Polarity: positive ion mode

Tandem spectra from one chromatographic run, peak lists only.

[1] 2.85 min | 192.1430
91.058:0.10
106.068:0.35
107.076:0.17
118.069:0.12
120.084:0.79
121.091:0.28
122.100:0.11
134.100:1.00
135.100:0.11
148.117:0.17

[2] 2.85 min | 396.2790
109.078:0.22
120.086:0.26
121.092:0.44
134.100:0.42
136.067:0.24
142.053:0.84
149.123:0.42
192.142:1.00
311.213:0.21
334.283:0.27

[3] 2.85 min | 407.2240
103.057:0.48
147.099:0.21
164.112:0.19
167.084:0.35
168.091:0.25
187.152:0.28
259.147:1.00
260.155:0.26
264.988:0.24
268.995:0.20

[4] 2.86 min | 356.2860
74.064:0.86
79.057:0.14
81.073:0.15
84.046:0.30
91.058:0.14
95.088:0.31
102.057:1.00
105.071:0.13
109.104:0.16
120.070:0.89

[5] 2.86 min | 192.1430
91.057:0.16
106.068:0.38
107.076:0.31
119.077:0.12
120.084:0.71
121.091:0.22
122.099:0.13
134.100:1.00
148.116:0.13
158.098:0.13

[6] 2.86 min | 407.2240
103.056:0.71
105.067:0.29
107.052:0.45
111.095:0.33
130.073:0.30
131.088:0.27
171.120:0.37
259.150:1.00
264.970:0.38
279.002:0.30

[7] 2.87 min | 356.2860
74.062:0.60
79.057:0.19
81.073:0.22
93.072:0.19
95.089:0.35
102.058:0.95
106.052:0.19
107.088:0.20
120.070:1.00
121.100:0.20

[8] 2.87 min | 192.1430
91.057:0.12
106.069:0.37
107.076:0.21
120.084:0.70
121.091:0.17
122.099:0.17
132.085:0.11
134.100:1.00
135.105:0.13
148.116:0.15

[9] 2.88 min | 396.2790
120.087:0.20
121.091:0.51
134.100:0.19
135.106:0.10
136.068:0.35
148.065:0.16
149.123:0.15
159.108:0.10
192.144:1.00
193.145:0.25

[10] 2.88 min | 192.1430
91.058:0.09
106.068:0.35
107.075:0.21
118.069:0.09
119.076:0.10
120.084:0.67
121.091:0.17
122.100:0.13
134.099:1.00
148.115:0.11

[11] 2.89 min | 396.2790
121.091:0.45
122.099:0.27
129.067:0.13
134.099:0.31
136.066:0.53
142.051:0.18
148.066:0.29
159.108:0.15
174.133:0.21
192.142:1.00

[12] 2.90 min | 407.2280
120.084:0.22
134.094:0.31
164.112:0.35
204.775:0.25
222.150:0.30
237.025:0.22
247.134:0.28
259.149:1.00
266.182:0.26
323.041:0.29

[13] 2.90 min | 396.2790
120.083:0.16
121.093:0.32
134.100:0.36
136.063:0.42
142.051:0.19
148.066:0.24
149.123:0.33
174.130:0.22
192.142:1.00
283.179:0.16

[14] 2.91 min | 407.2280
79.059:0.28
95.086:0.31
103.055:0.21
110.098:0.20
111.090:0.31
150.992:0.28
164.115:0.19
167.091:0.17
168.088:0.51
259.147:1.00

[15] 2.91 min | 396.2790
120.085:0.28
121.090:0.32
134.101:0.27
136.063:0.43
142.051:0.24
148.068:0.23
148.116:0.21
149.123:0.21
192.142:1.00
283.185:0.27

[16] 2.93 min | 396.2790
120.083:0.33
121.092:0.39
134.101:0.33
136.067:0.37
142.052:0.44
148.066:0.38
192.143:1.00
239.155:0.41
241.174:0.45
283.182:0.35

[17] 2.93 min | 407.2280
103.057:0.65
111.093:0.39
131.050:0.47
146.101:0.53
147.106:0.47
155.093:0.42
162.137:0.59
242.090:0.42
259.150:1.00
347.126:0.43

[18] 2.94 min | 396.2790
121.089:0.63
134.101:0.40
136.070:0.39
142.050:0.66
176.112:0.53
192.143:1.00
211.133:0.39
239.160:0.40
241.175:0.42
283.187:0.78

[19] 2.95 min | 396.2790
120.083:0.38
159.109:0.39
176.112:0.50
192.138:1.00
213.146:0.36
220.137:0.36
241.176:0.40
283.184:0.53
284.192:0.62
309.195:0.39

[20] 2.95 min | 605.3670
204.102:0.08
290.179:0.13
291.183:0.05
380.264:0.15
382.242:1.00
383.243:0.21
384.250:0.04
424.250:0.07
587.357:0.08
605.364:0.28

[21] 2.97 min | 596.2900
212.057:0.14
213.093:0.02
217.125:0.05
241.088:0.05
407.224:1.00
407.283:0.01
408.227:0.26
409.231:0.03

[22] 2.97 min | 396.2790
79.056:0.24
142.052:1.00
178.127:0.25
180.133:0.39
192.143:0.26
239.157:0.26
283.187:0.26
284.186:0.35
295.228:0.29
339.198:0.30

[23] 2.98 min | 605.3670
204.104:0.08
290.178:0.10
380.263:0.08
382.240:1.00
383.245:0.23
424.255:0.10
513.293:0.04
587.356:0.12
588.363:0.04
605.365:0.29

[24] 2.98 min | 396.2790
130.069:0.36
142.041:0.38
142.050:1.00
174.130:0.29
178.122:0.27
190.130:0.33
192.141:0.25
283.188:0.41
334.275:0.25
396.280:0.36

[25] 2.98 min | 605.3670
204.105:0.07
290.177:0.10
380.258:0.06
382.241:1.00
383.245:0.24
424.255:0.10
513.304:0.03
587.353:0.04
588.366:0.03
605.363:0.35

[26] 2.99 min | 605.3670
204.102:0.05
290.174:0.09
380.259:0.06
382.241:1.00
383.244:0.21
424.253:0.07
513.300:0.04
587.352:0.08
588.354:0.04
605.364:0.25

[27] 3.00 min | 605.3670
204.104:0.07
290.179:0.12
380.260:0.06
382.241:1.00
383.246:0.22
384.242:0.02
424.252:0.08
513.307:0.03
587.355:0.08
605.366:0.29

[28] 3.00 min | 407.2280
91.057:0.78
105.071:0.68
140.006:0.54
180.015:0.82
181.134:0.54
215.120:0.54
218.004:0.59
259.141:0.85
352.185:0.81
374.054:1.00

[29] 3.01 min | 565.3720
70.068:0.34
119.088:0.37
131.090:0.32
136.115:0.47
157.105:0.32
182.121:1.00
183.121:0.51
211.153:0.31
225.168:0.38
253.163:0.63

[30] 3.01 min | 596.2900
129.072:0.01
141.020:0.01
212.057:0.16
213.092:0.01
217.124:0.03
241.089:0.05
242.089:0.01
407.224:1.00
408.227:0.28
409.227:0.02

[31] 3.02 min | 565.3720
70.069:0.30
136.115:0.39
145.104:0.31
157.105:0.33
169.105:0.32
182.120:1.00
183.121:0.38
211.153:0.34
225.170:0.38
253.164:0.42

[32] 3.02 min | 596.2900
91.058:0.02
105.072:0.02
129.074:0.01
212.058:0.18
213.091:0.02
217.125:0.04
241.088:0.06
407.226:1.00
408.229:0.22
409.233:0.02

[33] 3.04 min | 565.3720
70.068:0.41
105.072:0.53
119.088:0.38
136.116:0.47
169.105:0.39
182.121:1.00
183.121:0.52
211.153:0.39
225.169:0.46
253.163:0.64

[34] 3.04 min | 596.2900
70.072:0.02
93.072:0.02
129.074:0.02
155.092:0.03
212.058:0.18
217.125:0.03
241.087:0.05
407.226:1.00
408.227:0.20
409.235:0.03

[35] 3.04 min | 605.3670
204.103:0.05
290.177:0.08
380.262:0.05
382.242:1.00
383.244:0.16
384.241:0.02
424.252:0.07
561.380:0.02
587.347:0.07
605.359:0.26

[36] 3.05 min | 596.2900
95.089:0.04
155.092:0.03
182.120:0.05
212.057:0.18
217.125:0.05
222.154:0.04
329.179:0.04
389.208:0.04
407.226:1.00
408.227:0.19

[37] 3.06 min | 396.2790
120.085:0.16
142.051:1.00
169.104:0.18
178.125:0.20
192.146:0.33
196.116:0.19
197.154:0.26
225.142:0.14
308.212:0.19
334.273:0.20

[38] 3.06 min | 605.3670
204.101:0.04
244.097:0.04
290.178:0.17
380.264:0.05
381.236:0.03
382.242:1.00
383.242:0.29
424.255:0.04
588.352:0.03
605.359:0.34

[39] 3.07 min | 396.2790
86.100:0.21
135.118:0.18
142.052:1.00
169.163:0.18
181.134:0.19
192.141:0.69
211.148:0.17
251.169:0.18
279.186:0.27
379.373:0.17

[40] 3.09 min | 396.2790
95.087:0.21
122.103:0.29
124.041:0.19
142.050:1.00
147.106:0.20
157.064:0.27
192.143:0.26
253.180:0.19
311.184:0.20
378.263:0.36

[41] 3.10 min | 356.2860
74.063:0.93
79.057:0.10
81.072:0.20
84.048:0.12
93.073:0.14
95.088:0.17
102.058:1.00
107.089:0.07
120.068:0.80
121.102:0.07

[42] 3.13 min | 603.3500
204.101:0.44
288.164:0.15
290.176:0.47
380.227:1.00
381.231:0.23
382.238:0.88
424.249:0.12
511.275:0.14
513.291:0.17
603.352:0.39

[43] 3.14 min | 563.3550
70.068:0.45
105.072:0.41
119.089:0.45
157.107:0.49
169.104:0.41
182.120:1.00
183.121:0.61
186.094:0.45
193.103:0.45
211.154:0.53

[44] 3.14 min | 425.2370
95.089:0.45
173.089:0.20
186.134:0.23
226.983:0.17
259.100:0.30
262.051:0.20
287.071:0.23
321.059:1.00
362.086:0.36
425.233:0.46

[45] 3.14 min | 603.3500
204.105:0.28
290.179:0.28
380.227:0.69
381.249:0.18
382.240:1.00
383.241:0.10
422.234:0.09
424.246:0.14
492.283:0.11
603.348:0.26

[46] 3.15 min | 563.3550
70.068:0.62
105.073:0.71
136.115:0.59
145.105:0.52
155.089:0.58
174.098:0.59
182.122:0.69
183.121:1.00
197.135:0.63
211.115:0.69

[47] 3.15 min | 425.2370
95.089:0.45
220.006:0.27
226.979:0.19
234.020:0.18
264.986:0.27
287.068:0.28
304.099:0.22
321.059:1.00
362.085:0.31
425.234:0.29

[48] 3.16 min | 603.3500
204.104:0.20
288.158:0.12
290.176:0.20
380.224:0.66
382.238:1.00
383.240:0.21
424.251:0.12
492.300:0.07
513.299:0.09
603.346:0.15

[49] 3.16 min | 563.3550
84.086:0.41
91.057:0.58
133.103:0.44
145.106:0.55
157.106:0.47
160.078:0.43
182.121:1.00
197.135:0.43
209.135:0.46
212.112:0.48

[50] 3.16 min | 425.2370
95.088:0.28
205.990:0.11
206.997:0.11
225.977:0.11
264.983:0.27
287.071:0.28
304.097:0.11
321.060:1.00
330.110:0.13
362.085:0.27

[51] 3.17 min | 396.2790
134.087:0.16
142.051:1.00
147.119:0.12
189.121:0.17
190.122:0.16
192.143:0.13
251.162:0.13
295.229:0.17
334.268:0.17
379.239:0.20

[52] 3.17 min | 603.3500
121.067:0.12
172.112:0.12
204.104:0.21
205.106:0.11
290.178:0.15
380.227:0.53
382.239:1.00
424.266:0.11
585.339:0.12
603.350:0.24

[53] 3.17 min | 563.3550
70.068:0.54
119.090:0.47
136.115:1.00
155.089:0.56
164.109:0.49
169.099:0.67
182.120:0.99
197.134:0.64
253.165:0.50
283.139:0.76

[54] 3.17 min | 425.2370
95.088:0.32
220.001:0.17
264.987:0.28
277.998:0.11
287.073:0.24
304.099:0.14
321.060:1.00
323.055:0.18
362.088:0.23
425.239:0.16

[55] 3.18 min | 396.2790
115.053:0.32
124.042:0.19
142.053:1.00
224.117:0.17
233.134:0.20
264.164:0.30
279.191:0.22
322.217:0.20
334.274:0.37
396.277:0.49

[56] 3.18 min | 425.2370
95.088:0.24
259.097:0.11
264.988:0.14
287.072:0.17
321.061:1.00
322.067:0.12
323.058:0.13
330.113:0.12
362.085:0.24
425.233:0.25

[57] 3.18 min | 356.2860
74.063:0.90
77.042:0.07
79.056:0.13
81.074:0.17
84.048:0.13
91.057:0.08
93.073:0.15
95.088:0.19
102.058:1.00
120.069:0.86

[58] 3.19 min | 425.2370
95.089:0.23
220.003:0.13
224.967:0.12
259.099:0.21
264.992:0.31
287.072:0.21
304.100:0.14
321.060:1.00
362.088:0.22
425.237:0.31

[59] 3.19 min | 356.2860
74.063:0.91
79.058:0.14
81.072:0.22
84.048:0.14
93.072:0.17
95.088:0.20
102.058:1.00
107.089:0.10
120.069:0.88
121.105:0.08

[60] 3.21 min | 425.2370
95.089:0.24
205.988:0.10
259.101:0.35
264.990:0.19
287.070:0.15
321.060:1.00
322.063:0.15
330.114:0.12
362.087:0.22
425.236:0.56

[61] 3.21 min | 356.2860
74.063:0.93
79.056:0.16
81.073:0.22
83.088:0.08
84.048:0.12
93.073:0.22
95.089:0.16
102.058:1.00
120.069:0.82
121.103:0.11

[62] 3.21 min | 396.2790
102.056:0.12
142.051:1.00
192.141:0.12
265.171:0.17
279.189:0.10
293.199:0.13
321.197:0.15
334.274:0.13
336.213:0.12
378.264:0.29

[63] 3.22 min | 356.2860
74.063:0.97
79.058:0.16
81.073:0.15
84.047:0.16
91.057:0.12
93.072:0.16
95.088:0.20
102.057:1.00
120.068:0.88
121.104:0.12

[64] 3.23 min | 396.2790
121.099:0.28
124.042:0.28
142.051:1.00
148.077:0.20
174.131:0.19
192.143:0.78
265.173:0.39
279.188:0.22
309.203:0.24
378.261:0.31

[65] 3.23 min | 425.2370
95.089:0.22
220.006:0.16
248.039:0.16
259.098:0.59
264.989:0.22
287.070:0.16
321.061:1.00
322.060:0.17
362.086:0.23
425.237:0.68

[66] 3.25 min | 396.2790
93.073:0.23
121.091:0.56
134.100:0.34
142.051:0.51
149.127:0.21
192.144:1.00
265.174:0.30
293.166:0.19
321.205:0.22
334.272:0.26

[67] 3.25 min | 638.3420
141.019:0.08
154.086:0.04
254.106:0.43
255.112:0.04
299.268:0.06
363.199:0.07
364.203:0.03
384.218:0.03
407.227:1.00
408.228:0.16

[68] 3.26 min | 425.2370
95.087:0.26
259.100:0.31
264.987:0.25
287.071:0.21
304.101:0.17
321.059:1.00
322.065:0.22
323.055:0.15
362.088:0.24
425.237:0.51

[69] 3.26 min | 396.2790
105.075:0.13
121.094:0.15
122.097:0.18
142.050:0.15
144.085:0.13
174.126:0.22
190.125:0.12
192.144:1.00
279.151:0.14
336.221:0.15

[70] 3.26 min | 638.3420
141.020:0.07
213.097:0.05
241.088:0.03
254.104:0.42
255.109:0.05
265.064:0.04
299.264:0.09
407.226:1.00
408.232:0.17
466.165:0.05

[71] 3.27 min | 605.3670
204.105:0.06
290.175:0.16
380.259:0.05
382.240:1.00
383.240:0.19
424.250:0.09
473.274:0.03
513.297:0.07
587.355:0.09
605.361:0.22

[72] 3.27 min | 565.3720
119.088:0.42
136.117:0.48
143.087:0.44
145.102:0.39
157.104:0.48
169.105:0.39
182.122:1.00
211.155:0.39
212.112:0.40
253.162:0.62

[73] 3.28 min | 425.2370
95.090:0.29
220.009:0.36
225.969:0.15
226.982:0.15
264.988:0.39
321.064:1.00
322.064:0.18
330.118:0.21
362.088:0.29
425.238:0.25

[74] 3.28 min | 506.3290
137.073:0.63
147.050:0.04
152.034:0.02
168.101:0.02
248.110:0.03
290.121:0.07
308.127:0.13
364.253:0.07
392.246:0.07
506.327:1.00

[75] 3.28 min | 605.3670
204.106:0.05
290.177:0.15
378.245:0.05
380.263:0.10
382.242:1.00
383.242:0.13
424.251:0.08
513.297:0.04
587.359:0.05
605.369:0.24

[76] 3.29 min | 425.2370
95.089:0.29
220.002:0.23
225.970:0.14
226.981:0.13
233.002:0.18
264.995:0.12
321.059:1.00
330.121:0.22
362.087:0.23
425.231:0.14

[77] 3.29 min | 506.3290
137.072:0.44
138.074:0.03
152.035:0.03
194.051:0.02
249.103:0.02
290.120:0.07
308.127:0.11
364.251:0.06
392.246:0.06
506.328:1.00

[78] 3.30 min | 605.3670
204.105:0.10
290.178:0.13
291.183:0.04
380.266:0.04
382.241:1.00
383.248:0.15
424.254:0.06
513.298:0.08
587.352:0.09
605.366:0.30

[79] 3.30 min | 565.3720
70.069:0.56
119.089:0.32
136.116:0.63
157.105:0.50
169.103:0.54
182.121:1.00
183.122:0.48
188.110:0.37
211.151:0.38
253.161:0.52

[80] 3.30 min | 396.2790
142.051:0.91
149.122:0.22
192.145:1.00
193.147:0.21
263.160:0.31
265.170:0.25
322.208:0.24
336.227:0.31
379.246:0.23
396.274:0.39

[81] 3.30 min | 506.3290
137.072:0.44
138.077:0.02
248.106:0.02
266.118:0.02
290.116:0.05
308.128:0.11
364.251:0.05
392.248:0.05
488.323:0.01
506.328:1.00

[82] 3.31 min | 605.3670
124.093:0.07
204.100:0.10
290.175:0.17
291.181:0.06
382.240:1.00
383.245:0.19
424.250:0.07
513.311:0.05
587.353:0.10
605.363:0.20

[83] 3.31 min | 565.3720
70.068:0.88
119.086:0.49
131.090:0.55
136.117:0.47
145.103:0.56
157.105:0.88
164.111:0.49
182.121:1.00
183.123:0.57
253.164:0.60

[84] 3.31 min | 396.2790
121.092:0.11
124.035:0.11
134.098:0.10
142.051:1.00
192.143:0.35
265.181:0.20
334.275:0.15
336.223:0.28
379.248:0.12
396.277:0.26

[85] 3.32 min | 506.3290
137.072:0.40
138.073:0.02
248.109:0.02
249.090:0.02
290.115:0.06
308.127:0.13
309.129:0.02
364.253:0.04
392.246:0.05
506.328:1.00

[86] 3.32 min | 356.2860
74.063:1.00
79.057:0.18
81.073:0.20
84.048:0.13
91.058:0.08
93.073:0.22
95.088:0.21
102.058:0.98
120.069:0.85
121.104:0.10

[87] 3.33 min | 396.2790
142.051:1.00
192.143:0.16
223.122:0.06
293.168:0.07
295.233:0.07
334.277:0.11
336.230:0.07
337.228:0.06
378.270:0.07
396.284:0.18

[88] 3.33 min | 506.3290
137.071:0.44
138.076:0.02
152.037:0.02
248.105:0.02
266.115:0.02
290.118:0.05
308.128:0.06
364.253:0.05
392.247:0.05
506.328:1.00

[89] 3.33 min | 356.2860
74.063:0.95
79.057:0.11
81.072:0.14
84.048:0.13
93.073:0.16
95.089:0.17
102.058:1.00
107.089:0.07
120.069:0.80
121.105:0.11

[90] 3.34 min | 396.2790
124.040:0.07
142.050:1.00
192.143:0.11
265.176:0.12
295.223:0.07
334.276:0.29
336.226:0.08
337.241:0.08
378.265:0.19
396.276:0.33

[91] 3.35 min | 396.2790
119.090:0.07
124.041:0.13
142.051:1.00
192.140:0.17
263.165:0.07
334.276:0.27
336.226:0.08
378.271:0.13
379.240:0.07
396.278:0.25

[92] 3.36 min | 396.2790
124.040:0.12
142.051:1.00
263.158:0.15
265.175:0.12
334.275:0.26
336.232:0.15
337.231:0.14
378.269:0.16
379.245:0.18
396.279:0.43

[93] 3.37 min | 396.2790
124.039:0.12
142.051:1.00
263.157:0.09
265.176:0.11
293.207:0.08
295.230:0.08
334.278:0.15
337.235:0.09
378.265:0.07
396.280:0.11

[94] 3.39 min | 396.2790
142.052:1.00
192.143:0.30
263.156:0.22
293.170:0.21
321.200:0.29
336.225:0.43
337.230:0.28
378.262:0.30
379.255:0.24
396.275:0.29

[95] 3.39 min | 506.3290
137.072:0.59
138.075:0.03
152.036:0.02
248.106:0.04
266.117:0.03
290.119:0.07
308.126:0.06
364.249:0.05
392.243:0.10
506.327:1.00

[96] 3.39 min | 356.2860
74.063:0.90
79.058:0.11
81.073:0.20
84.048:0.11
93.073:0.17
95.089:0.15
102.058:1.00
107.086:0.11
120.069:0.85
121.104:0.15

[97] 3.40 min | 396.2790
110.076:0.51
142.052:1.00
192.150:0.21
263.155:0.23
265.173:0.25
279.192:0.33
321.201:0.36
322.211:0.19
379.241:0.34
396.277:0.21

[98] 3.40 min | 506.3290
137.072:0.62
138.075:0.03
194.047:0.02
249.088:0.02
290.116:0.03
308.127:0.11
364.256:0.09
365.260:0.02
392.247:0.08
506.329:1.00

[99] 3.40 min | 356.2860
74.063:0.93
77.042:0.11
79.057:0.12
81.073:0.22
93.073:0.25
95.087:0.23
102.058:1.00
107.089:0.12
120.069:0.90
121.106:0.15

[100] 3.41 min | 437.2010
109.100:0.07
119.087:0.11
120.084:0.14
220.136:0.07
231.111:0.11
268.273:0.08
299.265:0.08
303.126:0.07
321.148:0.07
437.202:1.00

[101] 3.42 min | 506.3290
137.073:0.46
138.075:0.04
248.099:0.04
266.117:0.08
290.118:0.10
364.250:0.08
365.252:0.03
392.247:0.08
407.780:0.03
506.327:1.00

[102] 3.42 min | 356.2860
74.062:0.81
79.059:0.16
81.073:0.15
84.047:0.12
91.058:0.17
93.072:0.20
95.088:0.25
102.057:1.00
105.074:0.13
120.069:0.98

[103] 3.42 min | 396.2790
142.052:1.00
192.142:0.60
263.160:0.50
265.175:0.77
266.183:0.56
321.206:0.46
337.231:0.80
364.220:0.42
378.254:0.42
379.244:0.77

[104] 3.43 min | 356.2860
74.063:0.87
79.058:0.23
81.071:0.23
93.074:0.24
95.092:0.18
102.058:1.00
109.103:0.12
120.069:0.73
121.104:0.14
209.875:0.16

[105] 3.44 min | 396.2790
142.051:0.42
263.160:0.56
265.169:0.92
279.188:0.40
293.205:0.40
321.198:1.00
322.210:0.66
336.224:0.90
337.231:0.42
379.249:0.61

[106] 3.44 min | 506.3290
93.070:0.08
105.067:0.08
108.082:0.07
137.072:0.54
248.107:0.07
290.111:0.07
308.127:0.17
345.798:0.07
364.249:0.08
506.329:1.00

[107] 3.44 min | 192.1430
77.043:0.13
106.069:0.58
120.084:0.84
121.094:0.17
122.102:0.28
134.066:0.15
134.100:1.00
148.117:0.33
151.056:0.14
165.075:0.29

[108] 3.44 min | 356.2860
74.063:0.99
79.056:0.29
81.074:0.39
83.088:0.19
93.073:0.49
95.089:0.45
102.058:1.00
120.068:0.88
121.102:0.18
209.875:0.22

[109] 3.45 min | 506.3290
105.076:0.11
121.094:0.04
137.071:0.56
138.075:0.06
249.083:0.04
290.111:0.09
308.126:0.15
364.250:0.08
392.247:0.06
506.329:1.00

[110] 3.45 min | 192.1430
103.055:0.21
106.069:0.47
107.052:0.16
119.079:0.13
120.085:0.60
121.090:0.22
122.096:0.17
134.100:1.00
148.118:0.18
151.059:0.26

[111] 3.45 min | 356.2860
74.063:1.00
77.043:0.15
79.056:0.21
93.071:0.16
95.091:0.28
102.058:0.46
109.105:0.15
120.068:0.76
135.120:0.15
136.063:0.18

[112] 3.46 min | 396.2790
249.145:0.88
265.177:0.93
279.189:0.65
293.167:0.66
321.199:0.69
322.209:0.90
336.224:0.80
337.237:0.73
379.246:1.00
390.083:0.78

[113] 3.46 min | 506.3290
131.090:0.03
137.073:0.31
138.078:0.04
194.049:0.05
248.108:0.04
287.820:0.05
308.128:0.18
364.260:0.10
392.252:0.03
506.326:1.00

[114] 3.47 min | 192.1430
77.041:0.38
106.069:0.61
107.076:0.34
120.085:1.00
121.089:0.47
122.099:0.27
134.064:0.50
134.100:0.98
135.046:0.25
150.054:0.47

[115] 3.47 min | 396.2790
110.072:0.42
116.073:0.38
138.053:0.37
265.173:0.43
279.189:0.60
293.173:0.35
321.201:0.35
336.218:0.53
337.232:0.46
379.245:1.00

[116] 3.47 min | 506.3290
79.051:0.11
95.085:0.06
137.074:0.68
181.151:0.07
290.121:0.12
308.124:0.28
364.268:0.05
392.246:0.05
407.793:0.11
506.327:1.00

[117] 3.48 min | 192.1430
91.057:0.35
94.069:0.23
106.068:0.43
107.075:0.31
120.085:0.85
121.091:0.60
134.101:1.00
149.122:0.20
151.064:0.55
189.076:0.22

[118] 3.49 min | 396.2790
93.047:0.45
110.076:1.00
142.054:0.36
263.160:0.38
265.176:0.49
279.193:0.46
321.202:0.42
336.226:0.64
379.244:0.45
390.084:0.36
